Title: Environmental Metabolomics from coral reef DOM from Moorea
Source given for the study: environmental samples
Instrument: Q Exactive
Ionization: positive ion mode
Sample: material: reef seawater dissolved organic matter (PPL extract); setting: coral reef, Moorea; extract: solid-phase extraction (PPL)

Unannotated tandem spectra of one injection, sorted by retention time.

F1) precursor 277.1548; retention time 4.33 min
277.155: 100, 259.141: 2, 245.129: 2, 232.133: 81, 231.100: 2, 214.123: 2, 204.139: 31, 190.123: 25, 189.128: 5, 187.112: 3, 176.143: 10, 171.117: 2, 162.128: 4, 162.092: 2, 161.133: 7, 161.096: 5, 159.117: 3, 157.101: 2, 148.076: 2, 147.117: 9, 145.101: 2, 133.101: 3, 130.086: 58, 121.065: 3, 120.081: 24, 119.086: 2, 109.065: 2, 105.070: 2

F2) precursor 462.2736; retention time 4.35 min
409.227: 4, 235.100: 5, 191.074: 24, 189.094: 12, 165.058: 10, 147.047: 100, 145.068: 26, 121.032: 8, 95.016: 51, 77.006: 18

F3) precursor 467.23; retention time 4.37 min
467.235: 100, 449.147: 12, 447.346: 12, 432.122: 5, 413.162: 9, 403.134: 15, 385.128: 11, 343.153: 6, 343.119: 8, 339.122: 8, 311.130: 8, 299.129: 5, 297.150: 8, 253.122: 8, 241.122: 8, 201.092: 8, 197.096: 8, 187.112: 8, 177.091: 8, 173.095: 7, 145.102: 8, 125.060: 7, 111.045: 8, 109.065: 11, 97.065: 10, 95.049: 9, 93.070: 9, 83.049: 8

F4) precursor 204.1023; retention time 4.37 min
204.102: 51, 173.084: 2, 158.060: 2, 130.065: 100, 75.044: 19

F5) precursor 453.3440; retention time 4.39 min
453.344: 100, 435.334: 72, 340.260: 5, 339.276: 4, 322.249: 36, 321.265: 2, 228.160: 9, 227.176: 6, 226.192: 11, 209.165: 39, 208.181: 3, 114.092: 32, 113.107: 7, 96.081: 13

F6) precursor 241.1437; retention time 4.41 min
241.144: 41, 223.133: 100, 223.098: 4, 205.122: 7, 181.087: 5, 167.107: 6, 167.071: 8, 165.091: 21, 163.076: 5, 149.097: 6, 149.060: 5, 147.081: 4, 139.112: 8, 139.075: 4, 135.081: 5, 125.096: 8, 123.117: 34, 123.081: 7, 121.101: 14, 121.065: 11, 109.101: 4, 109.065: 13, 107.086: 14, 101.023: 85, 95.086: 5, 93.070: 5, 85.029: 17, 81.070: 5

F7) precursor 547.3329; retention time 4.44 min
177.112: 13, 133.086: 59, 131.070: 3, 89.060: 100, 87.044: 11

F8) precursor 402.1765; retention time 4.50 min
385.150: 41, 367.177: 24, 367.139: 100, 367.101: 32, 353.124: 25, 349.166: 29, 349.128: 81, 339.144: 51, 335.113: 25, 331.118: 42, 325.129: 26, 321.134: 68, 321.096: 22, 307.118: 37, 303.159: 22, 303.123: 60, 289.108: 33, 285.112: 25, 275.128: 38, 261.112: 29, 257.118: 30, 247.097: 20, 243.102: 24, 233.117: 20, 215.107: 23, 173.096: 22, 167.071: 21, 145.101: 21

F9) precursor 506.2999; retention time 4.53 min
453.251: 4, 235.100: 6, 191.074: 25, 189.094: 11, 165.058: 9, 147.047: 100, 145.068: 21, 121.032: 8, 95.016: 48, 89.060: 2, 77.006: 18

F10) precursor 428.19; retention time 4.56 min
411.172: 47, 411.127: 27, 393.155: 100, 393.117: 75, 375.145: 85, 375.106: 37, 365.162: 32, 365.121: 39, 357.133: 41, 351.145: 24, 347.149: 62, 347.113: 45, 333.134: 28, 329.139: 65, 329.102: 24, 315.123: 29, 311.128: 30, 301.144: 43, 301.107: 26, 287.128: 32, 285.148: 22, 283.133: 33, 273.113: 32, 269.117: 32, 259.132: 21, 243.102: 20, 215.107: 24, 201.092: 24

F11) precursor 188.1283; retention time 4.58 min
188.128: 7, 174.113: 50, 171.102: 2, 170.118: 40, 170.071: 2, 157.086: 23, 156.102: 96, 146.118: 23, 146.082: 4, 143.107: 7, 142.086: 2, 139.076: 100, 138.092: 16, 129.091: 5, 128.107: 80, 128.071: 5, 125.096: 3, 121.065: 5, 111.081: 69, 110.097: 7, 97.065: 2, 95.086: 6, 93.070: 6, 86.097: 76, 86.060: 2, 83.086: 72, 79.055: 3

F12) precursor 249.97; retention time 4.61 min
249.973: 80, 234.949: 100, 218.118: 2, 155.058: 2, 123.068: 2

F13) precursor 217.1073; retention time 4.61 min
217.107: 69, 199.096: 10, 175.075: 3, 173.081: 91, 171.117: 4, 157.102: 4, 155.071: 100, 143.086: 3, 129.055: 17, 127.075: 5, 113.060: 2, 111.081: 2, 111.044: 65, 101.060: 14, 89.060: 10, 89.024: 2, 85.065: 4, 83.086: 2, 83.049: 17

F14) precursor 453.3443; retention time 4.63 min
453.344: 100, 435.334: 35, 417.323: 2, 336.228: 10, 335.245: 1, 326.280: 5, 308.269: 1, 228.160: 2, 227.176: 2, 226.192: 11, 210.149: 27, 209.165: 31, 192.138: 1, 182.154: 9, 140.071: 2, 139.087: 4, 128.071: 3, 127.087: 2, 117.139: 1, 111.044: 2, 110.060: 1, 100.112: 29, 100.076: 1, 83.086: 2

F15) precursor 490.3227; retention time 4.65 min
473.297: 13, 447.348: 4, 437.141: 2, 409.148: 2, 221.137: 3, 177.113: 18, 147.102: 39, 133.086: 65, 131.071: 3, 117.091: 3, 103.076: 100, 95.049: 2, 89.060: 80, 87.044: 7

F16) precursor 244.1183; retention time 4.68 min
227.129: 3, 227.092: 61, 209.115: 3, 209.081: 25, 194.118: 7, 191.070: 18, 167.071: 100, 163.076: 49, 152.107: 3, 147.081: 3, 139.076: 9, 135.081: 18, 123.081: 3, 114.092: 5, 109.101: 2, 107.086: 7, 97.065: 3

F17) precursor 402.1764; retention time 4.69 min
385.150: 41, 367.177: 25, 367.139: 100, 353.124: 24, 349.166: 36, 349.129: 77, 339.144: 54, 335.113: 34, 331.154: 32, 331.118: 33, 325.129: 23, 321.171: 21, 321.133: 67, 317.102: 21, 307.118: 43, 303.159: 31, 303.123: 52, 293.139: 25, 289.107: 36, 285.112: 22, 275.128: 30, 261.113: 29, 257.117: 29, 247.096: 20, 243.102: 23, 229.122: 24, 215.107: 25, 117.055: 29

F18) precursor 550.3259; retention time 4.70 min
497.280: 4, 235.100: 9, 230.175: 2, 191.074: 27, 189.094: 10, 165.058: 9, 147.047: 100, 145.068: 24, 121.032: 8, 119.016: 3, 117.091: 2, 95.016: 51, 89.060: 4, 77.006: 19

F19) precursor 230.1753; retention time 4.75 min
230.174: 32, 213.112: 3, 174.113: 100, 130.123: 34, 112.112: 28, 84.081: 2

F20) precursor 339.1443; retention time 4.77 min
339.146: 100, 321.136: 79, 307.128: 53, 303.159: 37, 303.123: 60, 293.141: 36, 275.128: 68, 261.114: 43, 257.118: 54, 247.132: 34, 243.101: 33, 233.116: 34, 229.123: 52, 215.107: 55, 201.090: 39, 191.107: 34, 187.112: 49, 173.096: 40, 171.117: 31, 163.076: 31, 161.096: 36, 159.117: 32, 157.102: 35, 145.102: 32, 135.081: 39, 133.101: 33, 117.055: 64, 109.065: 30

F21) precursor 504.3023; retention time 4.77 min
487.274: 4, 177.112: 8, 161.081: 10, 133.086: 28, 117.055: 100, 89.060: 38, 87.044: 4

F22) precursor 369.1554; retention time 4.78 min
369.153: 95, 352.144: 45, 351.146: 100, 334.134: 48, 333.134: 82, 323.150: 43, 315.123: 39, 305.139: 89, 291.124: 38, 287.128: 81, 273.113: 51, 259.134: 67, 245.117: 58, 241.123: 44, 231.102: 50, 227.107: 46, 217.122: 44, 213.128: 43, 203.106: 48, 199.112: 39, 189.091: 42, 173.097: 48, 159.080: 37, 157.101: 48, 135.081: 38, 119.086: 42, 109.065: 48, 83.049: 73

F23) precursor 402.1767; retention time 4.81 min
385.151: 31, 367.177: 21, 367.139: 100, 353.124: 20, 349.165: 28, 349.129: 58, 339.145: 39, 335.112: 24, 331.155: 20, 331.117: 23, 325.129: 22, 321.170: 18, 321.134: 55, 317.103: 16, 307.118: 39, 303.159: 21, 303.123: 48, 293.138: 21, 289.107: 33, 279.123: 17, 275.128: 31, 261.112: 28, 259.132: 17, 257.117: 24, 243.102: 16, 215.107: 25, 191.107: 17, 99.044: 20

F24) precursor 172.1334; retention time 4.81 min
172.133: 21, 155.107: 2, 140.107: 13, 130.065: 3, 123.081: 38, 122.097: 3, 120.081: 4, 109.101: 5, 105.070: 3, 98.097: 11, 97.101: 3, 95.086: 100, 93.070: 3, 81.070: 23, 79.054: 5

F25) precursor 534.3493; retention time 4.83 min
517.325: 9, 447.346: 6, 177.112: 20, 147.102: 39, 133.086: 59, 131.071: 5, 117.091: 5, 109.065: 2, 103.075: 100, 95.049: 2, 89.060: 89, 87.044: 9

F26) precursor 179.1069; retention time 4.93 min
179.107: 100, 161.108: 3, 161.096: 23, 161.060: 3, 151.112: 4, 151.076: 2, 137.096: 6, 137.060: 3, 135.117: 3, 135.081: 2, 133.101: 43, 133.076: 2, 133.065: 4, 124.076: 3, 123.081: 3, 121.065: 6, 119.086: 10, 119.049: 2, 109.101: 4, 109.065: 3, 107.086: 23, 105.070: 14, 95.086: 3, 95.049: 4, 93.070: 9, 91.054: 6, 81.070: 3, 79.054: 2

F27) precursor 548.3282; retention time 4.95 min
531.302: 3, 447.348: 3, 249.134: 2, 177.113: 8, 161.081: 12, 133.086: 29, 117.055: 100, 109.065: 2, 89.060: 39, 87.044: 5

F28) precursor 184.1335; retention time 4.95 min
184.133: 95, 167.107: 4, 166.123: 13, 166.033: 5, 156.139: 21, 149.096: 19, 142.050: 5, 139.112: 53, 138.128: 62, 131.086: 10, 124.076: 3, 121.101: 100, 114.128: 5, 114.091: 4, 111.117: 12, 107.086: 17, 105.070: 2, 100.076: 13, 97.101: 33, 97.065: 16, 96.081: 3, 95.086: 15, 93.070: 39, 86.060: 7, 83.049: 8, 82.065: 4, 81.070: 28, 79.054: 15

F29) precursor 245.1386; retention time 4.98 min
245.139: 65, 227.128: 39, 200.107: 2, 189.112: 81, 171.102: 16, 153.091: 9, 143.107: 5, 135.081: 12, 125.096: 100, 117.070: 3, 111.081: 5, 109.101: 5, 107.086: 24, 101.060: 2, 97.101: 74, 93.070: 7, 85.065: 4, 83.086: 20, 83.049: 3, 81.070: 7, 79.055: 9

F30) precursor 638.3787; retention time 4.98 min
585.337: 2, 247.146: 3, 235.101: 9, 191.074: 25, 189.094: 12, 165.058: 8, 159.171: 2, 147.047: 100, 145.068: 23, 140.144: 2, 123.080: 3, 121.032: 4, 117.091: 2, 109.101: 2, 95.049: 3, 95.016: 54, 89.060: 2, 77.006: 18
